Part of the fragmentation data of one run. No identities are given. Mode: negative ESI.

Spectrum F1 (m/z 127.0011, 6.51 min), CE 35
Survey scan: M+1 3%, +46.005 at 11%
# big peaks (above 25% of base peak)
59.0135
# mid-size peaks (5-25%)
123.3185,108.6361,80.3524,73.8574,64.2483,61.8210,54.1523,50.5551

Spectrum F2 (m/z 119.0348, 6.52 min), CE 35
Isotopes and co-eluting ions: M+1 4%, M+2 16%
# big peaks (above 25% of base peak)
59.0135

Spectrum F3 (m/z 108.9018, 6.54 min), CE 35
# big peaks (above 25% of base peak)
84.1256,76.5103,72.6026

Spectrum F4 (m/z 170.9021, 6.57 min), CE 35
# big peaks (above 25% of base peak)
96.9693,78.9587

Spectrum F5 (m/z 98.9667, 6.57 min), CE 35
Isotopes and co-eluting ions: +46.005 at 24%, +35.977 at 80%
# big peaks (above 25% of base peak)
80.9628,60.9928,59.0134
# mid-size peaks (5-25%)
52.9231

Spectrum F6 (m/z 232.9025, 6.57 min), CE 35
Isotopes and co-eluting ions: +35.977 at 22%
# big peaks (above 25% of base peak)
96.9692,78.9587,59.0134
# mid-size peaks (5-25%)
178.0968,154.9467,110.8819,84.9739,66.0845

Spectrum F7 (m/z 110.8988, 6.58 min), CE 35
# big peaks (above 25% of base peak)
102.7212,97.2304,94.5962,85.5218,78.8126,74.7675,62.5035,62.1473,54.4946,53.2781,52.0439

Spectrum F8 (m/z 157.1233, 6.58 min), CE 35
# big peaks (above 25% of base peak)
59.0135

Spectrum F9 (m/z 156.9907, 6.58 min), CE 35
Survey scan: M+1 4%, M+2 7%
# big peaks (above 25% of base peak)
59.0135

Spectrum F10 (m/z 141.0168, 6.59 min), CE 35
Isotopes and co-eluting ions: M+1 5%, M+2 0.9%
# big peaks (above 25% of base peak)
59.0135

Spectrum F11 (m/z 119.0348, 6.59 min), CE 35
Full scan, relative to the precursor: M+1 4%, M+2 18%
# big peaks (above 25% of base peak)
59.0135

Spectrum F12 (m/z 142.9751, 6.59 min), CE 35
# big peaks (above 25% of base peak)
59.0135

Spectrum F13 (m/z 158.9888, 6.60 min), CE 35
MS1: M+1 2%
# big peaks (above 25% of base peak)
59.0135
# mid-size peaks (5-25%)
61.0178

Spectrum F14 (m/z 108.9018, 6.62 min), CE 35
# big peaks (above 25% of base peak)
92.1473,89.8484,88.8499,88.5115,85.7720,83.9419,79.4503,79.2777,70.7334,64.4883,59.1282,56.1164,53.8916,52.6637

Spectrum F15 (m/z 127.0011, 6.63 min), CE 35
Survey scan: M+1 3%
# big peaks (above 25% of base peak)
59.0135
# mid-size peaks (5-25%)
103.9353,77.0425,52.0566

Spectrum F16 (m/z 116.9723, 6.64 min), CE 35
# big peaks (above 25% of base peak)
99.9253,90.1072,86.0798,81.8842,75.0083,73.0290,59.0134

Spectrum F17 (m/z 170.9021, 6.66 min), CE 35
# big peaks (above 25% of base peak)
96.9693,78.9587

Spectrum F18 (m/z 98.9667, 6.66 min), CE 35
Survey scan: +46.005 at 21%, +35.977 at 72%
# big peaks (above 25% of base peak)
60.9928
# mid-size peaks (5-25%)
80.9625,59.0134,55.0522

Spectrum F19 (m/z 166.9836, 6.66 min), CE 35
# big peaks (above 25% of base peak)
166.9828,162.9307,148.9724,138.9518,121.9814,120.9415,109.0288,94.1131,92.0158,89.0744,59.0378

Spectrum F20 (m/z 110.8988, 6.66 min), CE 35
# big peaks (above 25% of base peak)
104.8818,102.8587,99.7894,99.3718,87.5307,84.6930,82.2024,64.8615,64.5881,59.7856

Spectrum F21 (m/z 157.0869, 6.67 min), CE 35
# big peaks (above 25% of base peak)
59.0135

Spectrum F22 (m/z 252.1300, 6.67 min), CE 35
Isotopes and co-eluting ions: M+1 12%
# big peaks (above 25% of base peak)
149.9981,113.0415,78.9587,65.0058,59.0133,58.9989

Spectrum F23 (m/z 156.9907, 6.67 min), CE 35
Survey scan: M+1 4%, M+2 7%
# big peaks (above 25% of base peak)
59.0135

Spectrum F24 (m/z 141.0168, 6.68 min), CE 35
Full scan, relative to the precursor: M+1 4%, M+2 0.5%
# big peaks (above 25% of base peak)
59.0135

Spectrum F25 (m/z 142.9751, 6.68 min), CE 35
# big peaks (above 25% of base peak)
59.0135

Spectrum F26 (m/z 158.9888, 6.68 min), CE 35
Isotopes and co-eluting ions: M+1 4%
# big peaks (above 25% of base peak)
59.0135
# mid-size peaks (5-25%)
61.0178

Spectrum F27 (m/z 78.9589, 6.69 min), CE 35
# big peaks (above 25% of base peak)
78.9587
# mid-size peaks (5-25%)
75.0290,72.8616,70.4447,63.4620,61.5925,51.4086

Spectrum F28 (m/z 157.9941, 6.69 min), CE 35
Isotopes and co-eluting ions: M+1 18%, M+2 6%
# big peaks (above 25% of base peak)
60.0168,59.0135

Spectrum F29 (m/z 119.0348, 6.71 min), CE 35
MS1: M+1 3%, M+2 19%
# big peaks (above 25% of base peak)
59.0135

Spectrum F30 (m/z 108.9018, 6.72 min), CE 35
# big peaks (above 25% of base peak)
95.2241,76.2978,75.3128,74.5680,63.3813,59.9519,51.6016

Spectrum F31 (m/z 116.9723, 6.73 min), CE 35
# big peaks (above 25% of base peak)
99.9253,75.0084,73.0290,59.0134

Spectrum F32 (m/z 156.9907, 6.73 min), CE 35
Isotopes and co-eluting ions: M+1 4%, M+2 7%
# big peaks (above 25% of base peak)
59.0135

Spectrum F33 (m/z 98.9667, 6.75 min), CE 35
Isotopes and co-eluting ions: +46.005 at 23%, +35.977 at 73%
# big peaks (above 25% of base peak)
60.9928
# mid-size peaks (5-25%)
89.1080,66.8864,54.0128

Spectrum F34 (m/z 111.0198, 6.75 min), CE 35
# big peaks (above 25% of base peak)
111.0193,69.0631,64.0336

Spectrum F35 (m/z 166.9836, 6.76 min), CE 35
# big peaks (above 25% of base peak)
166.9832,149.9993,149.9866,148.9725,138.9517,111.0325,53.0253

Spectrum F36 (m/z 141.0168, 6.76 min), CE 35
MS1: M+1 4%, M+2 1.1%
# big peaks (above 25% of base peak)
59.0135

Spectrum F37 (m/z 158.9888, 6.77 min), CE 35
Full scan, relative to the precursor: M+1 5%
# big peaks (above 25% of base peak)
59.0135
# small peaks (below 5%)
61.0176

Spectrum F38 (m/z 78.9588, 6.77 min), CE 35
# big peaks (above 25% of base peak)
78.9587
# mid-size peaks (5-25%)
73.0322,54.4941,51.3505

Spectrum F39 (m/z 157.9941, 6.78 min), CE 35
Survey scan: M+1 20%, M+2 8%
# big peaks (above 25% of base peak)
60.0168,59.0135

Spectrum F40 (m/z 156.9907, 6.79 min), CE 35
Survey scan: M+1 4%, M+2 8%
# big peaks (above 25% of base peak)
59.0135

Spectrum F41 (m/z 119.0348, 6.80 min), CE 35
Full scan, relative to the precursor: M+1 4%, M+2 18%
# big peaks (above 25% of base peak)
59.0135

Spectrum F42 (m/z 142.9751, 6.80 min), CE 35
# big peaks (above 25% of base peak)
59.0135
# small peaks (below 5%)
80.9163

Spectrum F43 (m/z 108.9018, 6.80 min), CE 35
# big peaks (above 25% of base peak)
93.0212,71.9611,56.0213,56.0197

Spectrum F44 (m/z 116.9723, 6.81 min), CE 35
# big peaks (above 25% of base peak)
99.9253,73.0290,59.0134

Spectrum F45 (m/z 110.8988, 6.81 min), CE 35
# big peaks (above 25% of base peak)
101.4320,85.3931,82.3530,69.4949,60.7362,53.5471

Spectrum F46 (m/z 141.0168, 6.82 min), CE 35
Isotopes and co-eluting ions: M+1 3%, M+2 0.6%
# big peaks (above 25% of base peak)
59.0135

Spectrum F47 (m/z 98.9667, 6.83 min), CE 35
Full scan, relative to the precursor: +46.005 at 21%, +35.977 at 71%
# big peaks (above 25% of base peak)
60.9928,59.0134
# mid-size peaks (5-25%)
80.9629,61.9939,57.8932

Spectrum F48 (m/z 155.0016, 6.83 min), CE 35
# big peaks (above 25% of base peak)
59.0135
# small peaks (below 5%)
78.9587

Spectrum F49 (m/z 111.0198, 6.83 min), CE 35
# big peaks (above 25% of base peak)
111.0195,95.3382,94.0250,79.6916,64.2637,62.7562

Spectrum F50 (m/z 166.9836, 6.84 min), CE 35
# big peaks (above 25% of base peak)
166.9831,156.9938,148.9727,138.9522,120.9414,120.8941,119.0815

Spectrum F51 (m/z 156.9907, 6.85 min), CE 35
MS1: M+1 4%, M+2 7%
# big peaks (above 25% of base peak)
59.0135

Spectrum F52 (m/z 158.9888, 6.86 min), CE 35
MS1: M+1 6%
# big peaks (above 25% of base peak)
59.0135
# mid-size peaks (5-25%)
61.0178

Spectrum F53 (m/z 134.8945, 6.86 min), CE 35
# big peaks (above 25% of base peak)
134.8942,99.9250
# mid-size peaks (5-25%)
111.9348,85.0811,59.0134

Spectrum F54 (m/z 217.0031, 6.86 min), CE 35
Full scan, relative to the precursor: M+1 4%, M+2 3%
# big peaks (above 25% of base peak)
174.9921,59.0135
# mid-size peaks (5-25%)
106.9633,52.9609

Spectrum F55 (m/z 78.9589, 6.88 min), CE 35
# big peaks (above 25% of base peak)
78.9587
# mid-size peaks (5-25%)
70.8388,69.5056,65.0064,64.2143,55.1185,52.9880

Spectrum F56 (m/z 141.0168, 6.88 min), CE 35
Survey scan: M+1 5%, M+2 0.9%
# big peaks (above 25% of base peak)
59.0135

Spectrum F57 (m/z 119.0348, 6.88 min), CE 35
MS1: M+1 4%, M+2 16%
# big peaks (above 25% of base peak)
59.0135

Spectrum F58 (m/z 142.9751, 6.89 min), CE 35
# big peaks (above 25% of base peak)
59.0135

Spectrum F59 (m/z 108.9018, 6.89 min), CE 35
# big peaks (above 25% of base peak)
95.5810,81.5426,75.4065,74.3625,55.3684,53.8326,53.5152,51.8492

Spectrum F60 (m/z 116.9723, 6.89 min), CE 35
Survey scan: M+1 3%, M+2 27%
# big peaks (above 25% of base peak)
99.9252,75.0081,73.0290,59.0133

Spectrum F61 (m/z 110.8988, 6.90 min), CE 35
# big peaks (above 25% of base peak)
79.1677,76.4867,66.0343,60.7580

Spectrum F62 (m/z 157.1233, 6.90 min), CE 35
# big peaks (above 25% of base peak)
59.0135

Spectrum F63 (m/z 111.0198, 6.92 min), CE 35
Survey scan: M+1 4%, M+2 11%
# big peaks (above 25% of base peak)
109.0794,85.6279,79.4491,74.5769,70.4466,63.6524,58.6158,57.4223,57.3423,53.5694

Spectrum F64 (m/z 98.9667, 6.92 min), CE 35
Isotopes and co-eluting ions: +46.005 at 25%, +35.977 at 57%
# big peaks (above 25% of base peak)
60.9928,59.0135
# mid-size peaks (5-25%)
91.3717,88.7695,73.1577,69.4883,69.0602,68.3999,67.3297,54.7536

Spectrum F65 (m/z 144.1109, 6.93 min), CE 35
# big peaks (above 25% of base peak)
144.1106,99.9253,91.9780,61.9879,60.0168,55.8978,54.0592

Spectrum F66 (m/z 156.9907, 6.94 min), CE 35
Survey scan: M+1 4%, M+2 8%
# big peaks (above 25% of base peak)
59.0135

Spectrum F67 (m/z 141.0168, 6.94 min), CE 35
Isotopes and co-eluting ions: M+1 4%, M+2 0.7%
# big peaks (above 25% of base peak)
59.0135

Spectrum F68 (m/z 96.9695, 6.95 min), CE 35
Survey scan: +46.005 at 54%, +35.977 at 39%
# big peaks (above 25% of base peak)
78.9587
# mid-size peaks (5-25%)
60.9928
# small peaks (below 5%)
96.9691

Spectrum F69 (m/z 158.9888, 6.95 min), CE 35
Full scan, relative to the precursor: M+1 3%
# big peaks (above 25% of base peak)
59.0135
# small peaks (below 5%)
61.0177

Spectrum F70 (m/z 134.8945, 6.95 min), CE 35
# big peaks (above 25% of base peak)
134.8942,99.9252,59.0134
# mid-size peaks (5-25%)
127.0884,111.0531,65.0140

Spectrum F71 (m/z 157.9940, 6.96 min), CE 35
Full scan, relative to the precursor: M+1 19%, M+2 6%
# big peaks (above 25% of base peak)
60.0169,59.0135

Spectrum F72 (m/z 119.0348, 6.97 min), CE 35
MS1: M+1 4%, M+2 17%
# big peaks (above 25% of base peak)
59.0135

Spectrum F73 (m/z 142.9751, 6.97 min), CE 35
# big peaks (above 25% of base peak)
59.0135

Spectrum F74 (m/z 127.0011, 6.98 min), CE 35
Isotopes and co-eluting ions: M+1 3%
# big peaks (above 25% of base peak)
59.0135
# mid-size peaks (5-25%)
111.9087,70.0567,66.9332

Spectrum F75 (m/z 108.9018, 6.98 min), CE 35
# big peaks (above 25% of base peak)
89.9137,81.4347,78.9649,78.3775,73.8308,58.6995,55.8232

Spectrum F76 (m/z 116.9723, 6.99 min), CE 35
# big peaks (above 25% of base peak)
99.9252,73.0290,59.0134
# mid-size peaks (5-25%)
109.0863

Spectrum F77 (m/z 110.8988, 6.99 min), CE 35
# big peaks (above 25% of base peak)
86.7630,77.0392,70.3531,70.2291,62.1910,60.5913

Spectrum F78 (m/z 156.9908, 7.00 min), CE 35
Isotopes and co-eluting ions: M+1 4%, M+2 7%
# big peaks (above 25% of base peak)
59.0135

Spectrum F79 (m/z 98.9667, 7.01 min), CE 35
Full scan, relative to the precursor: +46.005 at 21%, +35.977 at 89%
# big peaks (above 25% of base peak)
60.9928,59.0133
# mid-size peaks (5-25%)
84.0650,52.0040

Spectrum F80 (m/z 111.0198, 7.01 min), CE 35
# big peaks (above 25% of base peak)
111.0195,93.7765,63.9419,54.0282

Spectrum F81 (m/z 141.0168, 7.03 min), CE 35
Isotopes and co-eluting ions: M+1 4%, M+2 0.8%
# big peaks (above 25% of base peak)
59.0135

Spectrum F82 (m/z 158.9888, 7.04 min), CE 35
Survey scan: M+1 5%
# big peaks (above 25% of base peak)
59.0135
# small peaks (below 5%)
61.0177

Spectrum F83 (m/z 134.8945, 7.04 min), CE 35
# big peaks (above 25% of base peak)
134.8940,107.0492,107.0356,100.0488,99.9253,82.1070,73.0178,59.0190,59.0134

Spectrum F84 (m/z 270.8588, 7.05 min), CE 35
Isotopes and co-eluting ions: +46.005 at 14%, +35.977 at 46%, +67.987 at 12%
# big peaks (above 25% of base peak)
173.5426,163.5370,156.5877,132.9454,124.6799,113.4477,109.6503,87.8142,71.6419,63.5521,59.0134,58.9208

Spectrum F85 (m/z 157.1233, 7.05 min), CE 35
# big peaks (above 25% of base peak)
59.0135

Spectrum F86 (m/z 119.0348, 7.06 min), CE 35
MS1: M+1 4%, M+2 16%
# big peaks (above 25% of base peak)
59.0135

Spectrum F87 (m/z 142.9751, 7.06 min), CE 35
# big peaks (above 25% of base peak)
59.0135

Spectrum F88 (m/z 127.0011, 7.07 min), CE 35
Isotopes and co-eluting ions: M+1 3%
# big peaks (above 25% of base peak)
59.0135
# mid-size peaks (5-25%)
92.2138,75.9678,60.9521,56.2563,54.8470,51.5863

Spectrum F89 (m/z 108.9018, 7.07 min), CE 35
# big peaks (above 25% of base peak)
90.2915,89.5773,81.8097,75.9563,67.9199,66.8037,66.5719,66.1357

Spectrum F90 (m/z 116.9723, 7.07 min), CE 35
# big peaks (above 25% of base peak)
99.9253,75.0082,73.0290,59.0133

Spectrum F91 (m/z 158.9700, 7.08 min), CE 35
# big peaks (above 25% of base peak)
59.0135
# small peaks (below 5%)
61.0177

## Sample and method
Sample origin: Vibrio cholerae
Mass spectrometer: Thermo Fusion Orbitrap
Method: hilic neg
Genotype: wild type
Material: bacterial cells
Strain: N16961 background
Sample: sample source: Bacterial origin
Title: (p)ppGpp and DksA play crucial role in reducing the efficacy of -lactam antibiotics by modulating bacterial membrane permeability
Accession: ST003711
